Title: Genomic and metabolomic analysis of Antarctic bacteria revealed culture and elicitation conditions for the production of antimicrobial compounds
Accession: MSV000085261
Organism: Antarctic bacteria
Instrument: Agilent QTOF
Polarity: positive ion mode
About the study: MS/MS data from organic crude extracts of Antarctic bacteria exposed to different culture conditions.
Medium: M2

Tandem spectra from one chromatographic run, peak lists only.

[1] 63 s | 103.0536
#Ion m/z,rel_int
50.0093,999
51.0165,220
52.0199,67
62.0069,58
72.9994,73
74.0066,161

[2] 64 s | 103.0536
#Ion m/z,rel_int
50.0089,999
51.0159,503
52.0123,85
52.0205,34
59.9896,37
60.9993,40
74.0053,182

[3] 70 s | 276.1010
#Ion m/z,rel_int
51.0156,267
65.0305,637
75.0129,139
77.0298,999
101.0241,147
102.0333,393
126.0310,210
127.0392,496
128.0449,671
153.0438,144
154.0447,140
156.0607,153
202.0541,179
203.0562,173

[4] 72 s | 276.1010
#Ion m/z,rel_int
51.0098,329
65.0220,628
75.0047,188
77.0191,999
78.0177,130
101.0135,244
126.0136,162
127.0221,704
128.0296,684
153.0225,137
154.0251,176
176.0117,109
201.0177,130
202.0241,275

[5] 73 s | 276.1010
#Ion m/z,rel_int
51.0101,493
65.0203,599
75.0037,206
77.0184,999
101.0112,368
102.0198,314
126.0134,227
127.0214,563
128.0286,593
154.0245,147
201.0215,166
202.0219,255
203.0228,231
228.0207,265

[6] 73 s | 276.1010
#Ion m/z,rel_int
51.0092,452
65.0212,836
65.9472,166
75.0040,318
77.0188,999
78.0127,356
78.0235,154
101.0102,360
115.0233,263
127.0206,681
128.0259,759
202.0264,231
203.0305,163
228.0227,336

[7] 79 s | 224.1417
#Ion m/z,rel_int
51.0170,526
77.0305,856
89.0286,344
91.0462,417
115.0431,999
127.0404,376
128.0464,430
139.0414,434
152.0439,550
166.0512,318
167.0525,329
180.0588,438
181.0676,564
194.0710,317

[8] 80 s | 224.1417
#Ion m/z,rel_int
53.0239,296
65.0224,670
73.9992,268
77.0195,653
78.0209,418
115.0264,999
127.0226,944
128.0291,638
132.0349,283
139.0217,596
140.0262,318
152.0240,445
167.0329,259
180.0321,370

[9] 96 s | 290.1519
#Ion m/z,rel_int
65.0297,870
67.0477,110
77.0299,202
91.0433,999
103.0399,106
115.0382,180
127.0373,239
128.0451,421
129.0528,115
141.0524,138
152.0407,140
168.0587,175
197.0581,130
198.0666,230

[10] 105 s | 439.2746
#Ion m/z,rel_int
55.0547,943
59.0496,692
69.0330,776
79.0527,950
81.0712,524
105.0688,538
129.0661,958
167.0598,999
182.0643,585
193.0784,570
196.0712,879
211.0937,872
222.0813,533
238.0839,532

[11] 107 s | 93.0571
#Ion m/z,rel_int
50.0139,999
51.0226,313
52.0171,175
63.0139,115
64.0147,75
65.0252,28
75.0166,98

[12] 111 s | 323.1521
#Ion m/z,rel_int
65.0298,276
77.0301,259
127.0368,361
128.0455,411
139.0373,260
140.0391,196
154.0450,188
166.0463,345
167.0533,999
168.0576,293
202.0508,283
203.0619,121
228.0559,119
230.0701,139
